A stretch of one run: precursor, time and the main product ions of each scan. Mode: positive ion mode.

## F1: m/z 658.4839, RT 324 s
m/z          Height
=========================
87.0817      9
115.0712     9
117.0898     100
118.0927     12
137.0571     6
175.1349     68
176.1362     10
230.2077     6
232.1363     8
233.1745     50
243.1666     8
259.0021     8
276.1509     6
291.2164     28
349.2740     7
358.8243     11
405.1609     11
407.2909     7
459.2778     6
466.2559     7
482.2483     8
541.4066     8
557.3871     9
595.3362     7
650.7069     7
655.2872     11
656.3235     16
658.4849     25

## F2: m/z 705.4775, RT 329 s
m/z          Height
=========================
133.1013     4
135.1191     6
136.1186     3
149.1317     3
161.1361     2
163.1474     3
175.1494     4
177.1105     3
185.1347     2
189.1648     2
190.1639     2
193.1257     3
195.1407     3
201.1626     5
203.1775     3
215.1830     6
229.1965     4
247.1705     2
248.1699     3
263.2057     2
321.2660     3
339.2675     10
340.2627     4
357.1433     5
357.2789     100
358.2822     28
359.2832     6
375.2934     10

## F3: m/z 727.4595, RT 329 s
m/z          Height
=========================
89.0584      3
95.0500      2
101.0682     2
122.0646     2
133.9709     2
317.2657     2
358.2857     3
404.8729     2
412.3270     2
413.2353     2
415.2417     5
415.2829     100
416.2841     26
417.2981     4
433.2903     14
434.2953     5
704.3227     2
724.3223     5
725.3271     2

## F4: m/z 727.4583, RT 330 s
m/z          Height
=========================
153.1002     3
168.0966     2
183.1168     2
197.1356     2
337.0203     3
342.2286     2
357.2774     11
358.2763     5
376.2949     3
394.1932     3
410.3305     2
411.3312     4
413.2689     11
414.2687     4
415.2839     100
416.2883     26
431.2463     3
433.2920     24
434.2912     9
445.1179     3
456.3135     3
479.2305     2
607.3498     3
664.2924     2
679.3611     2
688.9659     2
723.3146     3
725.4705     3

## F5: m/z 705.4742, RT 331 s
m/z          Height
=========================
105.1005     3
142.8618     3
161.1328     7
175.1444     6
177.1707     3
189.1629     7
195.1383     3
211.1556     3
215.1762     3
221.1497     3
261.1833     4
283.7077     3
337.2541     4
338.2538     3
339.2677     10
355.2640     21
356.2710     3
357.1492     6
357.2779     100
358.1588     3
358.2827     19
359.2796     4
371.1612     6
373.2764     12
374.2783     3
375.2915     9
634.2986     3
703.2709     4

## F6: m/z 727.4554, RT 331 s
m/z          Height
=========================
123.1070     3
155.0848     3
156.0916     3
177.1268     4
224.9943     4
225.1657     5
227.1679     3
334.2133     3
345.8693     4
358.2805     5
373.2720     4
376.2996     3
377.2931     3
413.2652     43
414.2653     16
415.2331     5
415.2818     100
416.2859     18
417.2881     6
433.2914     25
434.2941     7
510.2547     5
607.2551     5
667.3064     4
668.2809     4
703.3489     4
708.4620     4
722.3037     4

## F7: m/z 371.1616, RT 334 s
m/z          Height
=========================
120.9753     5
134.1042     6
140.9964     5
143.9980     8
172.0117     5
180.1128     4
239.1466     4
271.1602     5
290.9432     4
291.9376     5
292.9255     5
328.2087     10
330.2074     5
334.3144     4
335.2162     4
335.2830     5
347.2043     9
355.2526     9
355.9522     4
368.3521     7
369.1267     4
369.1694     5
369.2527     5
371.1629     100

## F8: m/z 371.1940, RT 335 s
m/z          Height
=========================
89.0569      7
91.0531      4
100.1200     5
113.0980     5
121.1021     4
165.0864     5
177.1078     4
181.0852     4
223.1288     4
238.9363     5
287.1561     5
288.2675     4
295.2300     6
328.1188     4
328.2065     9
335.2216     23
346.0159     5
347.2056     5
347.4211     4
348.2041     4
349.0106     8
355.2664     5
368.0292     3
368.7910     4
369.1392     8
369.2205     4
369.3125     4
371.1919     100

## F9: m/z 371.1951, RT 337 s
m/z          Height
=========================
85.0994      4
94.0705      4
132.0956     3
203.1312     3
223.0789     5
225.1151     6
225.1437     4
277.2200     6
279.2172     4
299.6992     5
316.1856     4
317.2039     4
318.2078     3
318.7499     5
326.1507     4
328.2059     3
329.1953     3
329.9545     5
335.2179     58
335.3103     4
336.2224     12
346.2111     10
355.0655     3
361.0310     5
367.9318     3
369.2554     6
369.2850     6
371.1916     100

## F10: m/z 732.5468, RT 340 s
m/z          Height
=========================
90.0656      9
99.0799      8
117.0914     40
131.0652     11
166.0947     16
175.1398     22
185.0300     10
195.0705     8
221.1431     9
233.1742     13
247.1965     9
312.1894     8
334.2761     10
356.1400     11
371.2352     10
382.0160     10
397.2231     9
466.3783     10
472.9464     19
478.1905     10
523.4027     8
595.3478     14
614.4356     11
621.4203     8
662.2527     9
678.1384     8
715.5194     11
732.5543     100

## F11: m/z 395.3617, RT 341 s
m/z          Height
=========================
95.0143      27
97.0987      19
149.1304     24
197.1964     63
198.1816     34
198.2018     29
199.0829     24
200.1465     23
201.1616     35
203.0221     17
209.1366     31
213.1591     47
223.1346     21
233.9648     21
260.0066     20
310.1478     20
325.2021     30
345.2637     19
349.1917     33
357.1428     29
359.2553     21
377.3549     100
378.3541     20
379.3638     16
393.2041     36

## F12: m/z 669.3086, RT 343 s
m/z          Height
=========================
133.0809     11
145.1044     11
158.8867     9
175.0995     8
254.1480     12
304.1328     8
305.1761     8
306.1915     8
331.2037     8
345.2143     11
369.1973     14
372.2592     9
383.2050     10
393.2117     8
407.0477     12
419.1701     11
424.1100     8
447.2694     8
487.2747     11
549.2682     9
607.3051     11
609.2885     16
610.1339     8
610.2916     9
640.0406     9
651.9059     9
667.3302     65
669.3146     100

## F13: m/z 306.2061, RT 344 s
m/z          Height
=========================
89.0583      5
113.0574     6
120.0896     5
138.0606     4
142.0328     5
161.0987     8
175.1161     5
190.1315     7
191.1040     5
197.9709     5
207.0900     5
229.1436     20
230.1420     5
244.1703     100
244.2765     4
245.1548     4
245.1817     10
261.9630     7
275.1439     4
285.1554     6
287.2438     5
291.2549     4
306.2023     60

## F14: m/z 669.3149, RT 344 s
m/z          Height
=========================
124.0801     10
173.1339     16
190.1335     9
221.1410     11
227.1040     10
287.1987     17
368.2250     15
371.1689     18
393.1621     10
421.1497     11
427.2302     17
432.2370     12
487.2670     14
489.2512     11
501.1535     9
547.2797     16
549.2652     35
551.2424     10
591.6180     9
607.3148     19
608.3176     22
609.2834     37
610.2819     11
654.1392     11
664.3734     9
666.3098     13
667.3307     89
669.3185     100

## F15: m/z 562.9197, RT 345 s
m/z          Height
=========================
102.0689     7
131.0522     22
157.1187     6
160.1103     6
177.1109     12
193.0610     13
199.1253     7
201.1653     9
207.0679     11
217.9198     17
221.0575     36
223.0682     6
249.0563     67
250.0589     12
372.8236     100
373.8153     6
375.9613     43
385.0900     14
415.1783     9
437.1840     6
458.1744     7
502.2645     7
519.2293     6
544.9097     73
545.9128     18
559.3745     11
561.3267     39
562.9236     25

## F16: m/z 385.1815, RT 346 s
m/z          Height
=========================
115.0841     31
130.0843     49
161.1274     37
172.0071     35
219.0890     72
220.2089     34
249.1861     38
268.2673     26
322.0674     28
331.2099     57
333.2218     75
349.1739     41
352.0142     54
360.2222     100
382.4269     24
383.1610     28
383.2375     28
383.2842     40

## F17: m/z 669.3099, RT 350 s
m/z          Height
=========================
87.0422      3
89.0604      3
121.0986     3
133.0868     6
171.1143     4
177.1062     3
211.7950     2
221.1194     3
224.1676     2
227.1297     2
227.1787     14
238.8138     2
287.1386     2
287.1979     3
323.2074     2
345.2121     4
359.2249     3
369.2022     3
489.2500     5
549.2678     10
550.2616     4
554.8254     2
557.0145     2
609.2942     12
610.2996     5
645.9395     3
667.3295     5
669.3112     100

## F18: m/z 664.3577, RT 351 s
m/z          Height
=========================
89.0598      21
90.0630      11
132.0866     9
133.0938     23
144.0831     12
145.1045     19
165.0379     15
171.1176     19
177.1155     19
199.1447     11
223.1178     9
227.1791     100
243.1701     11
245.1920     13
287.1999     42
343.2197     14
347.2352     26
549.2779     34
550.3502     9
587.3029     63
588.3107     24
605.3607     9
609.3041     12
612.8172     11
649.3723     12
658.3690     11
660.6454     10
664.3610     22

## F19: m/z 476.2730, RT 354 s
m/z          Height
=========================
161.0972     9
195.0059     9
195.9844     9
199.1272     12
219.2112     9
254.9773     8
313.2754     21
315.2768     8
318.7214     13
350.6783     10
353.2615     24
373.1967     11
409.1286     11
415.1928     9
415.2226     12
432.8942     10
433.2280     60
434.2279     15
441.1805     9
447.2079     9
449.1587     20
454.1504     10
455.1693     18
456.1998     9
458.1382     9
472.1704     14
473.7597     11
476.2780     100

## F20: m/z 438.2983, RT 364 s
m/z          Height
=========================
99.0707      4
107.0830     3
109.1004     7
121.1023     5
122.1026     3
124.0176     4
125.0005     3
131.9785     3
133.0853     4
135.1147     4
177.1622     26
178.1649     6
235.2083     4
241.9809     4
266.2841     32
267.2857     8
284.2950     8
285.2901     6
297.2922     4
320.2932     6
353.0494     3
364.2582     4
379.2066     13
395.2554     3
397.2698     15
398.1767     3
420.2891     6
438.2994     100

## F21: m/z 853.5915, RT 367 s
m/z          Height
=========================
87.0440      3
133.0980     3
149.1315     4
177.1143     6
199.1299     5
203.1801     5
269.1074     3
293.1669     4
298.1659     5
311.3061     4
369.1711     3
385.1736     7
536.1959     3
553.2990     3
583.7609     3
586.6551     3
591.6626     3
598.2822     4
735.3500     4
735.4031     3
743.9916     4
770.1152     3
774.6212     3
811.8528     5
849.6125     4
850.0364     4
850.8007     3
853.5839     100

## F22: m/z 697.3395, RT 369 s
m/z          Height
=========================
80.0535      3
89.0590      2
131.0795     3
133.0824     2
135.1185     3
159.1177     2
173.1334     5
185.1307     3
211.1451     2
227.1782     2
233.1089     2
236.1336     2
243.1515     2
397.2388     3
457.2491     3
517.2786     5
577.3006     7
578.2990     4
637.1944     2
637.3135     18
638.3267     8
639.3748     2
694.3481     2
694.7749     2
695.1007     2
695.3056     2
695.3610     11
697.3430     100

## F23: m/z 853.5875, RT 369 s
m/z          Height
=========================
115.0526     1
117.0945     2
133.0892     2
157.0845     2
165.0853     2
166.0786     2
179.0980     2
181.1029     2
385.1733     2
386.1772     2
407.1889     2
493.2511     2
512.2751     2
523.8284     2
609.7045     2
674.3088     2
676.4096     2
735.4439     2
736.4186     1
793.3300     2
794.4143     1
797.4399     2
824.1272     3
845.3862     1
849.5987     2
850.6318     3
851.4265     2
853.5893     100

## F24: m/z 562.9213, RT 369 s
m/z          Height
=========================
86.0655      5
87.0434      9
89.0606      22
124.0849     5
133.0835     12
139.1134     6
165.0951     5
166.0871     5
175.0379     10
177.1115     13
178.1171     6
188.1051     7
217.9260     14
266.0562     5
267.1867     6
307.1818     6
333.7282     7
348.1933     7
372.8223     100
374.3107     5
375.9646     9
433.1956     9
436.8952     5
443.2468     5
507.2679     11
538.2941     8
561.3495     7
562.9248     65

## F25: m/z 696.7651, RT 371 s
m/z          Height
=========================
85.1019      20
89.0583      100
91.0535      25
131.0721     19
133.0871     96
134.0883     21
173.1341     21
185.1293     19
188.1030     18
199.1253     29
221.1370     28
247.2041     29
254.1470     19
315.2425     23
375.1977     17
377.2412     21
385.1708     18
451.2309     30
517.2850     26
575.3264     20
577.2981     65
578.3074     28
637.3207     82
638.3273     19
639.3566     20
694.7762     71
695.1103     35
696.7593     61

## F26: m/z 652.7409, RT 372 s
m/z          Height
=========================
85.0996      25
87.0447      21
89.0592      43
121.0638     24
124.0798     24
131.0718     29
133.0851     95
144.0737     35
166.0918     27
168.1097     13
177.1085     41
188.1053     19
199.0946     20
199.1240     19
210.1159     44
221.1398     26
247.2066     37
291.2304     37
311.2041     13
355.2284     17
407.2074     13
451.2398     21
495.2533     19
604.6691     13
645.4059     16
650.7439     40
651.0839     35
652.7314     100

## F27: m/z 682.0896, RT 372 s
m/z          Height
=========================
80.0552      15
85.1000      13
89.0595      61
121.0632     27
124.0807     12
131.0721     14
133.0850     64
134.0887     10
144.0768     21
147.0788     16
166.0900     25
175.0965     17
177.1135     32
221.1399     24
232.1296     12
247.2026     28
254.1500     10
276.1605     11
287.1405     10
291.2322     19
333.2090     13
338.8531     11
407.2035     11
451.2305     13
674.7624     14
680.0960     42
680.4349     47
682.0858     100

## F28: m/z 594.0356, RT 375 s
m/z          Height
=========================
85.0994      41
87.0429      18
89.0585      83
121.0639     35
124.0803     20
127.1455     16
133.0851     100
144.0770     23
147.0801     13
165.0900     13
166.0918     21
177.1129     50
188.1011     13
199.1230     14
210.1165     28
221.1371     30
232.1286     20
247.2065     20
254.1444     17
291.2331     29
355.2298     17
407.2037     23
451.2292     23
495.2505     13
588.0211     18
588.3613     28
592.0480     15
594.0349     70

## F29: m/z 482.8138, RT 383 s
m/z          Height
=========================
85.0998      61
87.0458      23
89.0583      60
103.0382     12
121.0663     38
124.0818     17
127.1501     18
133.0851     44
144.0769     21
165.0871     14
177.1142     57
209.1170     26
215.0584     12
221.1369     22
232.1329     42
259.1197     16
291.2356     45
311.2100     16
320.0762     14
341.3040     100
342.3070     17
411.2325     26
435.2187     13
451.2343     15
474.2958     17
474.7997     31
481.2700     21
482.8159     33

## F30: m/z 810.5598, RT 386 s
m/z          Height
=========================
87.0449      12
89.0593      15
103.0401     4
117.0902     5
121.0621     4
133.0869     27
177.1139     13
191.0908     4
247.2061     14
291.2322     12
335.2535     4
448.3119     4
451.2315     3
511.3159     4
551.3008     4
571.3351     3
689.3888     4
691.3558     4
729.3978     8
749.3972     6
751.3882     4
752.3908     5
793.5279     11
806.4291     4
807.4026     9
807.4453     15
808.4847     11
810.5620     100

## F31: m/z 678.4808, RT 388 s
m/z          Height
=========================
89.0591      39
119.0886     10
121.0660     11
121.1020     9
133.0864     33
136.0813     10
166.0921     11
172.0669     9
175.0970     13
177.1130     36
221.1359     11
227.1264     10
231.1666     10
247.2089     26
289.6848     11
291.2279     45
309.1851     11
535.3038     11
557.3336     10
619.3864     10
661.4462     36
662.4467     26
675.0992     14
675.3934     10
675.4586     23
675.9207     22
676.3574     11
678.4831     100

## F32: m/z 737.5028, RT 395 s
m/z          Height
=========================
85.1010      1
89.0573      1
133.0875     1
733.5669     1
734.5568     3
737.5038     100

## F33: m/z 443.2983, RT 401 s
m/z          Height
=========================
89.0605      1
135.1145     1
303.0870     1
385.2911     3
386.2928     2
441.3050     1
443.2992     100

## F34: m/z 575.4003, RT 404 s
m/z          Height
=========================
89.0609      100
121.0615     35
124.0793     39
133.0754     38
144.0842     68
168.9529     46
172.0634     39
177.1097     89
188.1055     38
191.1003     35
242.2761     34
317.2415     32
319.2635     36
341.2327     41
353.9852     34
371.1646     36
395.2446     36
436.3901     34
457.2987     66
519.3095     46
521.9720     47
533.1225     39
541.2886     34
562.3563     34
571.6981     35
571.8575     51
572.0545     43
573.3279     58

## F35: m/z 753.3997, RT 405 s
m/z          Height
=========================
89.0585      6
109.1035     5
146.1129     4
148.1160     4
149.1327     5
173.1293     7
177.1096     8
187.1478     5
291.2326     5
311.2757     7
369.2187     4
450.3151     7
453.2910     7
513.3132     6
519.2802     6
520.3021     5
573.3300     8
574.3338     4
673.4251     5
691.3998     5
693.3883     21
694.3854     5
749.4040     8
750.4127     6
750.6531     4
751.4323     21
751.5211     33
753.4034     100

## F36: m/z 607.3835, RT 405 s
m/z          Height
=========================
87.0421      14
89.0608      43
102.0700     8
115.0786     8
124.0779     10
133.0847     40
144.0785     15
155.1003     14
159.0833     9
164.1107     9
167.1060     10
199.1269     19
232.1407     10
271.1772     9
279.2127     15
309.1915     8
323.8445     8
330.2355     8
333.2068     8
342.6999     8
353.2021     11
428.2610     8
439.7693     8
453.8924     11
604.9099     23
605.4199     33
605.8807     10
607.3869     100

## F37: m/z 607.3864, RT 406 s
m/z          Height
=========================
89.0581      36
133.0880     42
134.0898     7
156.0983     8
165.0951     23
166.0851     8
177.1231     7
221.1401     10
222.7986     7
252.1630     9
254.1357     7
265.1631     9
323.2342     12
331.1663     13
396.2888     13
427.2101     8
449.2433     10
463.2492     7
596.9036     14
597.4023     17
604.3741     17
604.4382     15
604.6844     12
604.9024     25
605.1017     8
605.3177     8
605.4042     21
607.3868     100

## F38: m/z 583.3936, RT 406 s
m/z          Height
=========================
80.0543      12
85.1010      6
89.0581      13
91.0597      6
121.1023     7
124.0827     9
133.0841     16
144.0785     6
155.0989     10
166.0868     19
177.1099     8
188.1018     11
210.1116     8
232.1324     9
259.2454     9
319.2694     7
401.2712     21
461.2854     19
462.2874     8
480.8036     6
483.2758     7
521.3031     32
522.3163     8
558.0110     7
574.3891     15
574.8830     11
581.3275     100
583.3984     11

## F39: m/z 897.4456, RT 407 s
m/z          Height
=========================
89.0637      7
131.0876     9
173.1345     5
185.0793     5
191.1045     5
204.1827     5
225.1687     5
228.1487     6
238.1784     5
267.2108     5
395.2873     7
419.2232     5
535.3430     6
537.3222     18
574.8796     5
597.3381     14
654.7064     5
657.3663     16
659.3794     5
717.3944     8
777.4031     12
837.4275     28
838.4126     9
838.8475     6
839.4434     13
893.5394     9
895.4598     20
897.4511     100

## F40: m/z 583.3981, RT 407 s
m/z          Height
=========================
89.0581      14
113.1297     5
117.0927     5
123.1162     4
124.0810     4
133.0868     8
149.0948     4
177.1054     5
188.1036     8
210.1294     5
271.2665     5
298.1698     4
342.2484     6
401.2668     7
405.2859     4
415.2392     4
461.2850     13
462.3011     5
520.3509     5
521.3077     25
522.3183     8
541.3562     4
572.3977     6
573.3822     4
574.3791     8
580.3369     6
581.3303     100
583.3902     7

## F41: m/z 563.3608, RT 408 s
m/z          Height
=========================
89.0582      21
117.0887     5
121.0644     5
124.0807     3
133.0834     14
140.0856     3
166.0894     6
177.1093     6
188.1052     7
276.1558     4
279.2013     4
299.2800     3
377.2121     4
417.7461     3
440.3011     3
459.3886     3
470.2773     4
543.3951     3
552.3683     7
552.8688     6
560.8811     17
561.0944     3
561.3187     3
561.3540     7
561.3950     10
561.5963     6
561.8241     4
563.3615     100

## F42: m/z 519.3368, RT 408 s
m/z          Height
=========================
89.0594      19
97.0997      4
99.1175      4
102.0667     6
111.1150     4
117.0893     4
133.0852     28
144.0747     6
155.1001     14
166.0920     6
177.1144     18
183.2142     4
232.1321     12
239.1507     4
271.2618     5
323.7306     6
333.1896     4
377.2160     4
389.2766     4
417.2564     4
417.7568     3
418.2600     4
439.6651     3
491.6612     3
508.3430     10
508.8369     11
516.8576     6
519.3356     100

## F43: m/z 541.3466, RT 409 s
m/z          Height
=========================
87.0400      3
89.0594      12
133.0866     10
144.0600     3
166.0889     11
177.1123     8
188.1050     9
196.1341     3
210.1169     4
232.9389     3
254.1438     10
271.2601     4
279.1861     4
284.1770     3
334.1854     3
345.2083     4
399.2775     4
439.2573     7
448.2674     3
530.3567     8
530.8529     9
538.8206     3
538.8669     8
539.2979     4
539.3826     11
539.5771     4
539.8433     5
541.3471     100

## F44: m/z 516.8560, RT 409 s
m/z          Height
=========================
80.0532      17
89.0584      100
99.1155      15
107.0672     21
117.0900     19
133.0854     68
144.0728     15
166.0921     49
177.1110     62
186.1193     20
188.1045     20
210.1174     38
215.1498     15
221.1373     25
232.1293     58
271.2590     18
276.1512     18
301.2125     21
373.2095     21
414.7581     25
415.2679     16
417.2387     23
417.7351     18
463.2515     16
505.8631     28
508.3361     43
508.8431     59
509.3430     28

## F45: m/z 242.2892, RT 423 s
m/z          Height
=========================
85.1014      100
121.0971     27
169.1336     30
205.1956     38

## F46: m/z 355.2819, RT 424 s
m/z          Height
=========================
77.0026      1
80.9698      1
85.0491      1
89.0417      1
93.0366      1
99.0617      2
117.0720     1
121.0667     1
123.1165     2
133.0677     1
161.0996     1
169.1374     1
181.1206     1
229.2029     1
231.2100     1
233.0567     1
237.1414     1
257.1070     1
276.9371     1
313.2953     5
314.2896     1
331.3041     10
332.3093     2
333.2959     2
349.3136     2
353.2337     1
353.3107     1
355.2820     100

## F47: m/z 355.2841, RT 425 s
m/z          Height
=========================
75.0269      2
77.0046      3
89.0409      1
95.0168      3
97.0907      1
117.0713     3
121.0681     1
131.0902     3
144.0861     2
147.0835     4
149.0891     1
170.0656     1
183.1338     2
215.1424     1
267.2342     2
283.2446     2
313.2974     4
318.1673     1
331.3004     12
332.2644     2
332.3123     5
333.2719     2
337.3210     2
338.9053     2
349.3152     2
350.3259     2
353.6710     1
355.2827     100

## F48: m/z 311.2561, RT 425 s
m/z          Height
=========================
173.1874     13
225.1938     9
244.1482     8
254.0422     6
268.3004     8
277.2066     8
308.9057     9
309.2436     7
311.2544     100

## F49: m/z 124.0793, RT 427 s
m/z          Height
=========================
80.0486      96
116.9742     100

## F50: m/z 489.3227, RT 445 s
m/z          Height
=========================
85.1011      6
89.0579      24
97.0987      3
102.0683     2
133.0843     17
144.0746     3
155.1002     5
166.0885     5
177.1126     8
178.1183     3
188.1025     7
199.1259     3
211.2437     3
232.1329     5
263.1511     3
283.2312     3
315.2362     2
333.1892     3
351.1929     3
373.2100     6
373.7114     5
377.1993     2
478.8336     3
481.2590     3
486.3224     2
486.8542     3
487.3272     7
489.3224     100

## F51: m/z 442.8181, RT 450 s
m/z          Height
=========================
85.0985      51
87.0419      51
89.0590      100
121.0961     55
133.0855     60
170.1583     60
203.1304     49
252.0616     38
259.1640     35
261.2486     42
262.2638     38
321.2683     33
329.6923     58
330.1917     62
361.3118     51
396.1786     35
426.3083     42
435.2220     58
437.2375     49

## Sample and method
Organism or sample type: Homo sapiens
Instrument: maXis
Study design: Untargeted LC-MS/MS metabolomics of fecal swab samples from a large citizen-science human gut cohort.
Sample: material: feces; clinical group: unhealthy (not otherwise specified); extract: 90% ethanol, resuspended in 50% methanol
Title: AmericanGut3K dataset
Repository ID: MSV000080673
